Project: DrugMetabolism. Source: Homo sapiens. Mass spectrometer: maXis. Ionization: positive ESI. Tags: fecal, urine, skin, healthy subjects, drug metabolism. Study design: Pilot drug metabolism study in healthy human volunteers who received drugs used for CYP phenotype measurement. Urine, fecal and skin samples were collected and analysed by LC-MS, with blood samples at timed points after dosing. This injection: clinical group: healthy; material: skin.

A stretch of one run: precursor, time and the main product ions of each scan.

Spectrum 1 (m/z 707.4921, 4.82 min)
strong (>25%): [707.4921]
weak (<25%): [704.5377]

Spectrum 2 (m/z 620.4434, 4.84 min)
strong (>25%): [620.4432]
weak (<25%): [540.0069]

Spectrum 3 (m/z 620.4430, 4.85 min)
strong (>25%): [620.4431]
weak (<25%): [540.0074]

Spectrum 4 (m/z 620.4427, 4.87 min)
strong (>25%): [620.4423 / 619.4393]

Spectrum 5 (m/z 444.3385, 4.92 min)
strong (>25%): [444.3386]
weak (<25%): [389.1709 / 333.1085 / 315.0983 / 259.0340 / 179.0660]

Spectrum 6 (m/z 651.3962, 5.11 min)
strong (>25%): [651.3931 / 649.4529 / 648.4673 / 337.1052]
weak (<25%): [649.7274 / 649.3320 / 648.8737 / 648.7773 / 648.3646 / 647.4679 / 633.4656 / 488.3859 / 452.3302 / 398.3600 / 338.1075 / 311.2873 / 287.1781 / 284.2659 / 283.2638 / 259.1436 / 243.1432 / 235.7928 / 178.1069 / 177.1080 / 166.0878 / 155.0990 / 144.0784 / 133.0788 / 102.0649 / 89.0577]

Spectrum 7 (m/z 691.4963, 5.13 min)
strong (>25%): [691.4961]
weak (<25%): [689.9382 / 689.7495 / 689.5158 / 689.4740 / 689.4205 / 689.3765 / 688.5530 / 688.4619 / 688.3902 / 672.4587 / 641.4172 / 638.3846 / 631.4227 / 532.6484 / 511.3151 / 507.3629 / 452.2693 / 451.2663 / 449.2678 / 333.7196 / 267.1624 / 235.0696 / 229.1407 / 221.1413 / 179.1763 / 176.0663 / 175.0844 / 168.1087 / 107.0107]

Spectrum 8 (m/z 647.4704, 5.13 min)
strong (>25%): [647.4689]
weak (<25%): [645.4716 / 645.4170 / 645.3266 / 644.8886 / 644.4579 / 644.3776 / 640.4175 / 622.3844 / 413.2085 / 338.1053 / 337.2326 / 337.1049 / 336.1696 / 321.2448 / 314.6628 / 311.2949 / 304.1645 / 302.1815 / 283.2617 / 262.1835 / 243.1558 / 232.1253 / 144.0731 / 133.0817]

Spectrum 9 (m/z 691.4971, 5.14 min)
strong (>25%): [691.4964]
weak (<25%): [689.9344 / 689.7491 / 689.5298 / 689.4663 / 688.4396 / 688.3896 / 687.4534 / 676.5549 / 528.4218 / 510.9470 / 510.4181 / 493.4332 / 463.1242 / 457.2615 / 451.2725 / 349.1794 / 343.2818 / 337.1130 / 325.6814 / 311.2915 / 297.2589 / 283.1995 / 265.1588 / 232.1294 / 223.1187 / 210.1138 / 184.0717 / 177.1048 / 171.0970 / 158.1039 / 146.0938 / 133.0829 / 102.0589 / 99.0376 / 91.0684]

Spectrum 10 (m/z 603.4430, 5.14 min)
strong (>25%): [603.4430]
weak (<25%): [601.4397 / 601.3682 / 600.4293 / 600.2581 / 589.4012 / 434.3761 / 409.3259 / 365.1382 / 327.2027 / 311.2999 / 285.2731 / 285.1967 / 283.2606 / 263.1062 / 261.1103 / 254.1415 / 239.2368 / 195.1272 / 188.1154 / 177.1111 / 173.0779 / 151.0719 / 149.0479 / 146.0947 / 133.0805 / 124.0728 / 89.0504 / 87.0403]

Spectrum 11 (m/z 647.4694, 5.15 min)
strong (>25%): [647.4698]
weak (<25%): [645.8447 / 645.7253 / 645.5058 / 645.4443 / 645.3980 / 644.8846 / 644.5103 / 644.4335 / 644.0130 / 626.5717 / 622.0211 / 612.3511 / 610.6438 / 604.4225 / 602.3063 / 589.4426 / 572.0129 / 532.3602 / 487.3266 / 440.3547 / 393.1879 / 383.2830 / 338.1067 / 337.1039 / 325.2457 / 314.1504 / 311.2515 / 289.1855 / 284.2773 / 243.1276 / 222.1446 / 149.0561 / 137.1059 / 133.0874 / 89.0549]

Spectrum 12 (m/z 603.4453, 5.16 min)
strong (>25%): [603.4428]
weak (<25%): [601.4240 / 601.3781 / 601.2988 / 600.9302 / 600.4096 / 600.3401 / 591.0221 / 577.4605 / 545.0402 / 541.0585 / 519.2892 / 411.3267 / 404.2189 / 392.2575 / 365.1349 / 311.3056 / 307.2232 / 284.2685 / 283.2599 / 271.1497 / 261.1123 / 239.8008 / 209.1219 / 193.1308 / 188.1031 / 185.1318 / 183.0678 / 173.0844 / 166.0948 / 149.0524 / 147.0991 / 134.0843 / 133.0854 / 128.1546 / 89.0539]

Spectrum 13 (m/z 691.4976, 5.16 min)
strong (>25%): [691.4952]
weak (<25%): [689.9107 / 689.7480 / 689.4680 / 689.4277 / 689.1275 / 688.4683 / 688.3912 / 663.7808 / 603.8383 / 556.0974 / 543.3391 / 539.3719 / 510.4222 / 481.2714 / 472.3237 / 452.2397 / 397.9141 / 387.2691 / 333.7568 / 312.2974 / 311.2862 / 289.1968 / 283.2644 / 221.1384 / 166.0898 / 161.1192 / 146.0895 / 144.0766 / 133.0836 / 125.0836 / 89.0538]

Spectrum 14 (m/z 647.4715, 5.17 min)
strong (>25%): [647.4703]
weak (<25%): [645.9045 / 645.7316 / 645.4558 / 645.4029 / 644.4356 / 644.3904 / 644.0760 / 628.3746 / 600.3576 / 457.3911 / 439.3585 / 438.3600 / 421.3472 / 402.2542 / 357.2351 / 352.2576 / 347.1805 / 338.1059 / 337.1421 / 337.1017 / 310.2728 / 309.2797 / 276.1705 / 272.8265 / 251.1556 / 229.1276 / 222.1982 / 221.1150 / 177.1194 / 173.1130 / 144.0768 / 133.0828 / 125.0980 / 121.0935 / 121.0606]

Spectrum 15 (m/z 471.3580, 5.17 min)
strong (>25%): [471.3647]
weak (<25%): [469.3383 / 468.3449 / 455.3468 / 454.3427 / 453.3353 / 451.3076 / 437.3479 / 435.3239 / 432.3542 / 427.3458 / 426.3511 / 425.9078 / 425.3405 / 424.5125 / 409.3108 / 409.0502 / 384.3523 / 383.3291 / 363.3131 / 322.2628 / 293.2769 / 281.1902 / 265.1560 / 209.1567 / 195.1713 / 189.1112 / 177.1262 / 171.1013 / 159.1125 / 145.1060 / 137.1353 / 133.0958 / 125.0959 / 123.1080 / 89.0551]

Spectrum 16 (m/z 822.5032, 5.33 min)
strong (>25%): [822.4999 / 311.2938]
weak (<25%): [820.8477 / 820.6530 / 820.5114 / 820.1432 / 820.0076 / 819.9856 / 819.5246 / 819.2039 / 819.0009 / 818.5054 / 815.1658 / 814.8410 / 481.2731 / 369.2937 / 365.2581 / 312.3029 / 311.2246 / 309.1905 / 283.2633 / 265.1693 / 254.1458 / 243.1455 / 232.1301 / 221.1420 / 177.1157 / 166.0872 / 144.0732 / 133.0848 / 89.0577]

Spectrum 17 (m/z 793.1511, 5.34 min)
strong (>25%): [793.1505]
weak (<25%): [791.4990 / 791.1646 / 790.5125 / 789.8568 / 789.5323 / 789.4874 / 786.1528 / 785.8179 / 785.4865 / 601.3281 / 399.2525 / 337.1075 / 312.2989 / 311.2932 / 311.2493 / 283.2647 / 235.7905 / 210.1123 / 206.7726 / 178.1144 / 177.1106 / 144.0732 / 133.0840 / 117.0839 / 89.0564]

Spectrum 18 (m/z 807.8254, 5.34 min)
strong (>25%): [807.8244 / 804.5129 / 311.2960]
weak (<25%): [806.1725 / 805.8433 / 805.5214 / 805.0229 / 804.7980 / 803.5121 / 793.1553 / 792.8206 / 442.2877 / 365.2614 / 321.2348 / 313.3026 / 312.2988 / 255.1456 / 254.1439 / 232.1312 / 191.7686 / 177.1124 / 166.0901 / 146.0928 / 144.0754 / 134.0824 / 133.0826 / 89.0563]

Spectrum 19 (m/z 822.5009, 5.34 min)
strong (>25%): [822.5004 / 311.2946]
weak (<25%): [820.8474 / 820.5176 / 820.3891 / 819.5321 / 819.4234 / 819.0081 / 818.8690 / 808.1340 / 800.4994 / 778.7960 / 778.4596 / 369.3034 / 283.2626 / 254.1482 / 243.1487 / 221.1395 / 190.1214 / 188.1006 / 177.1090 / 166.0899 / 144.0753 / 133.0828 / 89.0569]

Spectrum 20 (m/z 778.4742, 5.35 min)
strong (>25%): [778.4736]
weak (<25%): [776.8221 / 776.4854 / 775.5209 / 775.4626 / 775.1812 / 774.9861 / 774.8412 / 774.5460 / 774.4877 / 771.1565 / 463.2561 / 337.1049 / 312.2993 / 311.2952 / 254.1413 / 177.1103 / 166.0872 / 133.0837 / 89.0553]

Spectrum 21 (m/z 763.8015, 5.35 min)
strong (>25%): [763.7979]
weak (<25%): [762.1455 / 761.8102 / 761.5320 / 761.4828 / 761.1177 / 760.9495 / 760.4883 / 759.4917 / 756.8065 / 657.3631 / 365.2595 / 343.2502 / 312.3000 / 311.2945 / 276.1543 / 265.1617 / 254.1430 / 232.1288 / 221.1398 / 210.1173 / 199.1267 / 188.1018 / 177.1100 / 155.0984 / 146.0931 / 144.0749 / 133.0840 / 89.0575]

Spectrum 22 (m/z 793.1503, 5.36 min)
strong (>25%): [793.1498 / 311.2952]
weak (<25%): [791.5004 / 791.3417 / 791.1548 / 790.9903 / 790.5262 / 790.1859 / 789.8577 / 789.5180 / 601.3120 / 365.2580 / 343.7482 / 324.1797 / 312.3003 / 287.1748 / 235.7913 / 188.1040 / 177.1106 / 175.0921 / 166.0878 / 144.0758 / 133.0844 / 89.0546 / 87.0400]

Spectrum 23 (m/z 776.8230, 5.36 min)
strong (>25%): [776.8226 / 311.2939]
weak (<25%): [775.1792 / 774.9777 / 774.8359 / 774.5047 / 773.5485 / 773.5024 / 773.4763 / 773.3854 / 771.1509 / 409.2860 / 377.2177 / 312.2965 / 309.1944 / 298.1635 / 254.1413 / 221.1396 / 210.1173 / 177.1118 / 166.0863 / 144.0739 / 133.0834 / 89.0548]

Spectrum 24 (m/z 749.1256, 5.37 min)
strong (>25%): [749.1232]
weak (<25%): [747.4713 / 747.1386 / 746.4646 / 746.1590 / 745.8165 / 745.4916 / 741.8008 / 741.4595 / 734.1060 / 421.2424 / 377.2169 / 365.2614 / 312.2987 / 311.2949 / 243.1494 / 232.1306 / 221.1360 / 210.1183 / 188.1039 / 177.1107 / 144.0771 / 133.0837 / 89.0555]

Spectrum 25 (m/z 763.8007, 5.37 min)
strong (>25%): [763.7994]
weak (<25%): [762.1481 / 761.9928 / 761.8137 / 761.4902 / 760.9877 / 760.4877 / 756.4708 / 756.1349 / 749.1317 / 745.4215 / 353.2053 / 312.2998 / 311.2949 / 254.1451 / 232.1319 / 221.1384 / 221.1196 / 199.1235 / 177.1104 / 166.0903 / 144.0757 / 133.0833 / 117.0851 / 89.0538]

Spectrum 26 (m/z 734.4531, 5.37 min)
strong (>25%): [734.4481 / 311.2958]
weak (<25%): [732.7937 / 732.5370 / 732.4615 / 731.5255 / 731.4739 / 421.2417 / 387.2754 / 377.2108 / 316.8558 / 312.2966 / 287.1702 / 283.2639 / 254.1417 / 232.1312 / 221.1366 / 210.1162 / 188.1013 / 177.1122 / 166.0871 / 155.0980 / 144.0744 / 133.0827 / 124.0765 / 89.0565]

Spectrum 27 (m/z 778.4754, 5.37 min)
strong (>25%): [778.4753 / 311.2945]
weak (<25%): [776.8238 / 776.4886 / 775.6248 / 775.5220 / 775.4470 / 763.4733 / 734.1266 / 659.4647 / 342.1884 / 312.2967 / 311.2212 / 298.1645 / 232.1320 / 221.1344 / 210.1120 / 188.1054 / 177.1126 / 166.0880 / 155.1022 / 144.0749 / 133.0842 / 89.0546]

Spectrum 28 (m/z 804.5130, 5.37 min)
strong (>25%): [804.5137]
weak (<25%): [802.7777 / 802.5364 / 802.4058 / 802.0345 / 801.5013 / 800.5847 / 790.1216 / 789.4625 / 778.4730 / 771.9978 / 764.1300 / 749.4581 / 749.1295 / 733.7838 / 441.2855 / 421.2440 / 344.2514 / 333.1891 / 313.3053 / 312.2971 / 311.2970 / 284.2630 / 283.2640 / 221.1373 / 188.1097 / 177.1122 / 133.0821 / 117.0897 / 89.0563]

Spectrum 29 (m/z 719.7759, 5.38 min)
strong (>25%): [719.7726 / 311.2958]
weak (<25%): [718.1174 / 717.7870 / 717.4997 / 717.4561 / 716.9670 / 716.4532 / 712.7803 / 712.4565 / 712.1051 / 377.2108 / 321.2337 / 313.3030 / 312.2963 / 232.1277 / 221.1367 / 210.1165 / 188.1003 / 177.1119 / 166.0885 / 146.0928 / 144.0743 / 133.0835 / 131.0653]

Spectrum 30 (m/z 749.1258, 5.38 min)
strong (>25%): [749.1238]
weak (<25%): [747.4741 / 747.1384 / 746.9689 / 746.4954 / 746.4581 / 745.8237 / 745.4872 / 741.8045 / 377.2152 / 312.2997 / 311.2948 / 276.1566 / 232.1305 / 221.1336 / 210.1206 / 188.1041 / 177.1138 / 166.0898 / 144.0733 / 134.0833 / 133.0842 / 124.0781 / 89.0545]
